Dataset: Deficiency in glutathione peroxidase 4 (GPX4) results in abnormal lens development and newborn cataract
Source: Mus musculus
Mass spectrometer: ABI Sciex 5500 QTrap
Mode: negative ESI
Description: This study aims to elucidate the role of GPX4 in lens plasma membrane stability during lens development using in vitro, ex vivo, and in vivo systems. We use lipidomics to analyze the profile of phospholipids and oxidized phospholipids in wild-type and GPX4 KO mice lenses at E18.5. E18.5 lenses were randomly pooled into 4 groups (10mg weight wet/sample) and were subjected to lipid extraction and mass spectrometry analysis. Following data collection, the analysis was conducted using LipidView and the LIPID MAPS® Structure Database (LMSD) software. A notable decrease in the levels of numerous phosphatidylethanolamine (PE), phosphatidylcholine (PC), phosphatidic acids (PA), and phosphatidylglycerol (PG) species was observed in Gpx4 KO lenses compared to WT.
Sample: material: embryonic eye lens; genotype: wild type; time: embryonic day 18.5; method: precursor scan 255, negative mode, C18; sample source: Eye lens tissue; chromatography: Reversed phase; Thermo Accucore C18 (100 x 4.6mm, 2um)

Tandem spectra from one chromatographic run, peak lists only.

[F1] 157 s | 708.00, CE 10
322.95 : 26
350.99 : 40
383.96 : 32
390.97 : 53
409.05 : 31
416.08 : 31
434.95 : 65
439.89 : 47
453.85 : 26
461.83 : 35
523.99 : 40
525.91 : 34
687.94 : 46
707.87 : 100

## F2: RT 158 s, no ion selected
358.92 : 33
372.60 : 7
427.57 : 5
480.22 : 42
540.33 : 100
573.00 : 3

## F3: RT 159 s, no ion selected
344.00 : 6
359.05 : 20
378.83 : 7
383.50 : 4
399.91 : 31
406.64 : 4
466.50 : 9
480.24 : 14
512.15 : 4
540.48 : 100

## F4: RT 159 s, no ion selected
327.00 : 19
339.56 : 12
358.85 : 18
362.80 : 7
378.71 : 5
452.25 : 58
480.31 : 35
531.77 : 20
540.35 : 100

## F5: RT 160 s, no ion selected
302.75 : 14
338.60 : 17
367.57 : 9
406.60 : 11
430.43 : 9
447.00 : 11
452.36 : 5
480.00 : 14
540.40 : 100
547.25 : 14

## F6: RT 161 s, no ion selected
302.00 : 4
317.88 : 13
399.29 : 3
427.82 : 15
452.11 : 14
459.00 : 16
480.17 : 19
540.69 : 100
581.82 : 11

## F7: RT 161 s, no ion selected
301.40 : 6
323.40 : 6
355.31 : 13
451.86 : 16
480.88 : 43
531.60 : 11
540.35 : 100
595.88 : 17
753.25 : 7

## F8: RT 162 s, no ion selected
359.33 : 7
370.00 : 11
382.00 : 11
452.07 : 57
480.16 : 47
531.00 : 6
540.24 : 100
580.29 : 9
584.25 : 11
595.80 : 6

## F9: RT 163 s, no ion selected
302.60 : 3
359.89 : 17
405.00 : 5
441.91 : 4
451.78 : 4
480.16 : 10
531.43 : 5
540.29 : 100

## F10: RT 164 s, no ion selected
301.60 : 4
314.12 : 4
319.00 : 18
342.33 : 25
358.86 : 7
377.40 : 7
420.19 : 16
422.00 : 3
428.00 : 9
480.11 : 4
533.57 : 5
540.39 : 100
571.00 : 18

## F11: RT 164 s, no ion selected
304.00 : 4
314.40 : 7
318.50 : 4
358.92 : 37
402.88 : 6
407.40 : 19
416.40 : 6
426.18 : 11
480.18 : 23
531.50 : 29
540.23 : 100
561.20 : 4
647.50 : 25
870.00 : 19

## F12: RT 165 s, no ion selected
359.84 : 19
377.00 : 13
451.91 : 6
531.75 : 6
540.16 : 100

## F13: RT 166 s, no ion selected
301.29 : 12
358.96 : 12
362.60 : 4
396.50 : 8
464.11 : 18
480.20 : 10
533.82 : 7
540.28 : 100

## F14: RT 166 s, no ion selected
302.33 : 6
314.71 : 7
358.62 : 18
389.40 : 9
398.69 : 10
427.82 : 7
455.00 : 10
480.57 : 8
540.38 : 100

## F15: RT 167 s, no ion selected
314.75 : 39
334.00 : 22
364.09 : 7
400.17 : 9
417.40 : 5
480.83 : 8
518.00 : 11
530.40 : 16
540.31 : 100

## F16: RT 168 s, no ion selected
319.73 : 16
339.21 : 16
358.78 : 16
383.75 : 13
399.00 : 10
407.83 : 12
419.33 : 7
427.67 : 7
447.14 : 10
452.50 : 7
480.25 : 32
540.48 : 100
560.71 : 8

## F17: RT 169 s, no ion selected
340.00 : 8
358.60 : 14
394.00 : 8
418.00 : 12
437.50 : 4
480.40 : 67
540.37 : 100
591.40 : 6

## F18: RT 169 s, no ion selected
321.80 : 5
335.40 : 4
358.90 : 10
399.50 : 14
417.86 : 7
443.57 : 11
480.29 : 9
540.43 : 100

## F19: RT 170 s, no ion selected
358.92 : 9
378.15 : 14
384.00 : 16
417.40 : 9
480.58 : 9
529.64 : 5
540.53 : 100

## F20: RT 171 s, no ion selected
301.16 : 43
322.00 : 24
358.88 : 37
382.50 : 25
388.00 : 31
452.25 : 20
480.13 : 45
540.38 : 100

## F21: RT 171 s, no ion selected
313.57 : 8
338.80 : 7
356.00 : 7
359.00 : 10
379.40 : 16
405.14 : 10
419.00 : 20
427.29 : 5
452.00 : 10
480.34 : 14
525.00 : 18
540.54 : 100
555.75 : 13
575.18 : 8

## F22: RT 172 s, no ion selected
358.15 : 14
381.00 : 6
469.67 : 10
480.80 : 19
540.24 : 100

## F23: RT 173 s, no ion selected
302.15 : 18
313.17 : 20
358.91 : 19
366.00 : 4
372.88 : 38
398.40 : 6
437.40 : 6
443.80 : 49
480.56 : 61
512.67 : 7
540.51 : 100
568.67 : 13

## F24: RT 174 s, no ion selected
359.20 : 4
377.40 : 6
398.00 : 18
480.25 : 10
540.53 : 100
551.20 : 4
556.85 : 5
771.18 : 10

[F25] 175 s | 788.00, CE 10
301.00 : 35
365.05 : 21
396.88 : 34
417.90 : 64
450.89 : 30
459.88 : 20
479.95 : 20
490.93 : 44
519.89 : 31
563.96 : 28
603.89 : 100
627.83 : 19
727.86 : 31
787.83 : 22

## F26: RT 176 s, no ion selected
302.25 : 13
313.40 : 7
358.00 : 27
377.00 : 17
386.00 : 4
480.22 : 37
540.20 : 100
594.50 : 12

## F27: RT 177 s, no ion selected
320.43 : 10
339.00 : 6
343.29 : 9
387.14 : 6
425.12 : 13
480.61 : 10
520.50 : 12
540.44 : 100

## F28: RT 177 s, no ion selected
314.82 : 9
322.26 : 24
342.00 : 17
358.96 : 17
387.64 : 5
480.06 : 32
488.50 : 17
540.42 : 100
578.50 : 4
598.00 : 4
644.22 : 7
800.00 : 4

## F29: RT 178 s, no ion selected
313.40 : 7
319.00 : 7
341.12 : 16
359.03 : 100
379.40 : 14
406.86 : 19
423.90 : 20
429.33 : 10
480.29 : 20
508.00 : 5
540.39 : 67

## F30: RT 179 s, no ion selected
342.00 : 8
358.85 : 5
379.00 : 15
405.00 : 8
430.00 : 8
479.81 : 26
529.00 : 4
540.29 : 100

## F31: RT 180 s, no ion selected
315.06 : 39
368.25 : 24
398.60 : 26
406.00 : 19
418.60 : 19
447.00 : 21
480.45 : 95
514.22 : 11
540.70 : 100
609.60 : 19
727.00 : 13

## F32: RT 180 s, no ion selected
321.00 : 26
378.64 : 7
418.78 : 16
427.50 : 6
480.35 : 65
525.24 : 10
540.18 : 100
734.50 : 17

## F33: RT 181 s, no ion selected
340.33 : 6
351.29 : 3
356.72 : 22
480.30 : 11
531.00 : 6
540.26 : 100

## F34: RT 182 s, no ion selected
315.20 : 4
338.89 : 9
359.18 : 12
378.20 : 4
405.24 : 3
480.69 : 8
488.75 : 10
540.35 : 100

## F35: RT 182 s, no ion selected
302.75 : 8
337.00 : 19
359.00 : 24
368.00 : 4
390.60 : 6
400.33 : 14
406.75 : 8
452.80 : 8
480.24 : 24
484.60 : 6
540.22 : 100
627.50 : 6
894.00 : 4

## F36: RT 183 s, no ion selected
301.25 : 11
320.07 : 13
339.90 : 12
358.80 : 5
365.12 : 4
398.25 : 10
471.15 : 3
480.09 : 11
530.17 : 7
540.38 : 100

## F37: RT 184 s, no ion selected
358.85 : 7
398.93 : 15
406.60 : 4
417.00 : 14
426.36 : 3
480.43 : 24
500.00 : 6
530.40 : 4
540.27 : 100

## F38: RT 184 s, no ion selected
314.43 : 5
322.43 : 5
341.60 : 6
358.33 : 7
408.23 : 11
430.43 : 5
466.60 : 15
480.43 : 5
492.24 : 3
531.50 : 4
540.65 : 100
708.75 : 4

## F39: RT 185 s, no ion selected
319.00 : 21
334.85 : 6
358.93 : 46
405.00 : 10
480.56 : 39
511.50 : 5
532.88 : 17
540.32 : 100

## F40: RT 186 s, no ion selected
323.40 : 9
347.00 : 14
360.43 : 15
398.00 : 14
446.42 : 14
452.71 : 5
480.42 : 55
532.84 : 28
540.38 : 100

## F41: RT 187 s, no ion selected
319.12 : 9
338.88 : 26
345.10 : 51
358.38 : 33
362.30 : 7
379.00 : 9
403.29 : 4
445.56 : 26
493.36 : 7
525.00 : 43
540.40 : 100
745.40 : 9

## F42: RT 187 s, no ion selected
303.57 : 6
313.40 : 4
321.25 : 9
345.64 : 3
358.77 : 44
379.50 : 10
405.14 : 8
426.75 : 7
433.64 : 3
452.15 : 3
480.30 : 14
533.00 : 10
540.21 : 100

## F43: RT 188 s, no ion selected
318.92 : 20
322.75 : 15
336.00 : 7
358.60 : 44
387.00 : 33
401.29 : 6
405.67 : 26
424.00 : 31
440.71 : 6
471.50 : 4
480.17 : 83
492.00 : 7
540.22 : 100

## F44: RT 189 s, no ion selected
335.00 : 15
341.40 : 5
359.00 : 25
418.00 : 7
448.50 : 5
480.15 : 83
512.75 : 7
540.31 : 100

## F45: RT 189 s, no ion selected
334.75 : 16
339.90 : 47
358.36 : 61
401.67 : 76
419.10 : 31
443.83 : 20
470.14 : 22
480.14 : 43
540.15 : 100

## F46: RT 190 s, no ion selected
316.69 : 19
342.75 : 44
358.67 : 10
379.40 : 8
387.27 : 6
404.40 : 14
464.60 : 4
480.26 : 20
532.56 : 4
540.39 : 100
647.40 : 4

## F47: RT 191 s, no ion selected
302.06 : 32
314.50 : 6
340.86 : 19
357.82 : 26
383.33 : 7
399.25 : 16
408.00 : 4
421.67 : 14
427.71 : 6
439.64 : 5
445.44 : 6
480.40 : 7
507.18 : 10
540.42 : 100

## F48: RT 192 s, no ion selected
303.00 : 47
340.00 : 9
359.12 : 31
405.09 : 45
413.73 : 14
427.50 : 5
480.24 : 39
540.76 : 100
619.79 : 21
627.00 : 25

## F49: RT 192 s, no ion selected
301.71 : 5
314.38 : 10
319.18 : 4
340.00 : 3
342.92 : 4
359.09 : 30
405.75 : 6
463.40 : 5
480.36 : 7
540.45 : 100
643.00 : 4

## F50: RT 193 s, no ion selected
302.00 : 15
342.00 : 11
358.92 : 47
365.57 : 13
398.77 : 23
405.00 : 10
438.75 : 14
445.67 : 15
480.48 : 29
513.18 : 18
532.29 : 28
540.34 : 100
555.00 : 23
564.25 : 11

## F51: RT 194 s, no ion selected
314.82 : 12
359.06 : 13
378.71 : 11
385.40 : 7
400.00 : 5
406.38 : 29
427.40 : 8
448.60 : 7
460.00 : 5
480.44 : 29
512.12 : 7
532.40 : 8
540.29 : 100

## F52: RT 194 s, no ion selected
359.11 : 14
391.71 : 3
401.86 : 34
436.00 : 13
452.15 : 6
480.66 : 26
530.50 : 4
540.60 : 100
676.00 : 4

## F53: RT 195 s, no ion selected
341.00 : 10
368.60 : 7
377.29 : 3
388.00 : 4
399.00 : 13
410.50 : 4
418.85 : 6
427.10 : 28
445.85 : 6
480.15 : 17
540.34 : 100
590.00 : 24

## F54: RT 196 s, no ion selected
301.71 : 11
314.36 : 9
340.00 : 7
359.00 : 32
386.69 : 40
399.00 : 21
404.19 : 32
421.00 : 16
426.60 : 11
447.25 : 14
480.19 : 37
540.24 : 100

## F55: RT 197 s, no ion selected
302.60 : 4
320.20 : 5
342.86 : 8
358.88 : 8
386.60 : 7
390.50 : 7
400.60 : 9
480.14 : 10
531.71 : 15
540.38 : 100
592.14 : 8

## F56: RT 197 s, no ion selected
314.50 : 5
319.57 : 4
321.83 : 14
342.18 : 45
405.00 : 49
414.71 : 8
444.80 : 39
480.29 : 24
540.35 : 100
647.14 : 16
689.40 : 8
909.00 : 5

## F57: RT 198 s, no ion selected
303.57 : 8
320.40 : 24
354.24 : 6
358.50 : 6
362.07 : 8
382.75 : 14
399.57 : 21
439.20 : 7
445.57 : 8
451.18 : 8
480.17 : 15
531.85 : 11
540.46 : 100
571.40 : 10

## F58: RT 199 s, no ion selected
319.57 : 9
335.31 : 13
379.20 : 25
386.60 : 5
400.00 : 18
427.20 : 9
480.20 : 18
532.15 : 5
540.46 : 100
760.75 : 7

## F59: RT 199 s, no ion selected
323.25 : 8
338.25 : 12
347.25 : 8
354.43 : 9
358.64 : 5
386.60 : 17
419.60 : 14
480.75 : 21
540.26 : 100
772.57 : 9

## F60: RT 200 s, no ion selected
314.75 : 13
340.00 : 15
359.00 : 19
379.25 : 6
395.50 : 12
410.00 : 7
464.58 : 7
480.21 : 15
533.00 : 18
540.58 : 100
571.50 : 3

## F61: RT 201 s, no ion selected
352.60 : 5
359.45 : 24
425.86 : 9
446.25 : 7
480.12 : 9
532.00 : 10
540.34 : 100

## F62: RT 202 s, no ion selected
323.00 : 13
368.71 : 6
387.67 : 14
400.00 : 8
480.38 : 17
532.15 : 5
540.41 : 100

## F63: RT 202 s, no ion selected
327.00 : 11
335.25 : 10
360.00 : 7
362.69 : 17
382.67 : 22
406.75 : 10
418.76 : 16
428.60 : 7
452.20 : 10
471.00 : 10
490.88 : 17
540.38 : 100
600.60 : 7

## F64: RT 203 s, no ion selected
314.88 : 23
340.00 : 32
358.83 : 23
363.14 : 19
405.00 : 19
418.64 : 8
424.50 : 11
453.75 : 32
480.76 : 56
493.89 : 21
532.11 : 21
540.76 : 100
629.25 : 13
719.90 : 26

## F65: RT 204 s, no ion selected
301.67 : 10
313.60 : 8
324.00 : 17
345.40 : 6
358.91 : 8
364.00 : 4
397.50 : 12
406.66 : 13
447.85 : 5
480.12 : 12
531.92 : 19
540.43 : 100
620.75 : 8
833.18 : 10

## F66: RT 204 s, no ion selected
340.38 : 38
358.92 : 18
399.00 : 6
422.29 : 3
480.09 : 18
505.82 : 10
540.22 : 100
598.00 : 4
616.29 : 12

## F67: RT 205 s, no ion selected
334.71 : 3
339.00 : 5
382.00 : 9
391.29 : 24
401.94 : 42
427.20 : 23
452.29 : 7
479.93 : 12
540.73 : 100
586.24 : 36

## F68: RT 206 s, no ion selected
302.60 : 4
357.70 : 14
378.56 : 4
387.29 : 4
425.40 : 8
441.71 : 4
480.13 : 13
511.00 : 14
540.21 : 100

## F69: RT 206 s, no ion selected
358.82 : 9
362.56 : 5
404.50 : 13
531.00 : 7
540.36 : 100

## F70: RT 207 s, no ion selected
320.50 : 10
358.33 : 5
437.22 : 4
480.70 : 7
540.29 : 100
644.00 : 9
805.60 : 6

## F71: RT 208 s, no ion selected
339.00 : 4
342.60 : 4
359.40 : 9
382.75 : 14
406.00 : 5
418.79 : 11
451.00 : 5
480.36 : 6
540.14 : 100

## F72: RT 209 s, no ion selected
301.00 : 10
324.50 : 20
359.03 : 91
390.00 : 10
397.31 : 17
406.00 : 10
414.00 : 15
472.71 : 4
480.15 : 6
540.47 : 100
574.64 : 6

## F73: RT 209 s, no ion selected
360.00 : 32
381.25 : 13
387.15 : 8
431.00 : 19
457.14 : 19
472.87 : 42
481.00 : 35
540.29 : 100

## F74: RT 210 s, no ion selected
339.00 : 30
367.40 : 11
378.36 : 9
409.50 : 30
418.08 : 17
435.40 : 11
480.15 : 9
540.27 : 100
627.57 : 19

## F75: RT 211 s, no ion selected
336.60 : 9
358.94 : 16
387.25 : 24
420.15 : 40
480.42 : 40
532.80 : 6
540.29 : 100
551.20 : 15
676.00 : 13

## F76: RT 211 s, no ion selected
318.29 : 14
323.00 : 10
334.43 : 11
346.43 : 11
358.88 : 14
380.43 : 11
405.92 : 17
412.60 : 7
433.31 : 22
480.36 : 11
495.00 : 24
540.31 : 100
565.00 : 14
589.00 : 17

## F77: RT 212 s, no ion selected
315.11 : 9
340.85 : 11
400.00 : 21
428.29 : 4
437.71 : 4
448.25 : 48
468.40 : 7
480.25 : 25
531.60 : 9
540.42 : 100

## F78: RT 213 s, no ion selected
314.00 : 8
319.50 : 23
340.00 : 20
358.50 : 15
388.00 : 11
404.00 : 8
425.25 : 10
480.29 : 11
506.90 : 43
540.26 : 100
544.50 : 5

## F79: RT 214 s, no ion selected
339.50 : 11
358.85 : 9
480.07 : 9
494.00 : 7
508.00 : 4
540.61 : 100

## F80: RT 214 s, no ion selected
358.25 : 14
363.40 : 6
379.88 : 6
385.80 : 4
452.50 : 4
469.78 : 11
480.10 : 54
488.00 : 4
532.40 : 8
540.23 : 100

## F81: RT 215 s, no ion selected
313.00 : 7
358.81 : 31
379.00 : 100
397.29 : 6
405.71 : 6
452.13 : 20
481.00 : 11
532.40 : 11
540.56 : 96

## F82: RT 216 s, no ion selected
314.20 : 5
319.40 : 8
341.00 : 15
362.82 : 13
378.60 : 8
396.40 : 8
430.00 : 18
450.00 : 12
461.14 : 31
481.00 : 41
540.28 : 100

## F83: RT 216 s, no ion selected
314.64 : 5
320.13 : 12
340.00 : 19
358.61 : 40
414.00 : 10
424.00 : 10
443.00 : 26
462.33 : 15
480.20 : 13
485.00 : 23
540.36 : 100

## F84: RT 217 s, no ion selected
302.75 : 19
313.40 : 29
321.50 : 5
339.14 : 29
359.82 : 45
424.33 : 33
449.40 : 14
480.73 : 52
531.83 : 21
540.22 : 100

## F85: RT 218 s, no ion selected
319.00 : 12
358.89 : 13
392.82 : 10
409.60 : 7
476.00 : 12
532.00 : 31
540.28 : 100
561.00 : 9

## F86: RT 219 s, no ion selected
321.78 : 4
359.08 : 15
372.60 : 3
451.67 : 7
480.06 : 13
489.08 : 20
519.00 : 9
531.25 : 8
540.58 : 100

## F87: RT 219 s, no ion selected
302.83 : 10
343.00 : 23
358.71 : 10
405.57 : 11
424.60 : 7
480.39 : 47
512.40 : 13
519.29 : 3
531.85 : 5
540.33 : 100

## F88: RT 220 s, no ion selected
340.75 : 8
359.16 : 24
370.50 : 15
388.00 : 8
392.15 : 5
424.60 : 12
428.88 : 6
480.58 : 9
510.00 : 17
532.80 : 4
540.45 : 100
574.00 : 6

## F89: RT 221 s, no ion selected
359.00 : 39
411.00 : 22
480.04 : 16
492.50 : 8
531.50 : 12
540.32 : 100
699.00 : 9
812.15 : 5

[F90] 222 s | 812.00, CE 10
350.10 : 48
353.95 : 38
378.95 : 60
474.98 : 70
505.88 : 48
507.91 : 66
512.92 : 44
523.90 : 74
547.86 : 62
565.99 : 54
668.05 : 94
731.78 : 50
771.88 : 76
811.90 : 100

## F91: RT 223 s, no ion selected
304.75 : 11
321.36 : 21
345.25 : 9
358.77 : 43
406.00 : 5
422.75 : 9
443.60 : 32
480.38 : 33
540.23 : 100
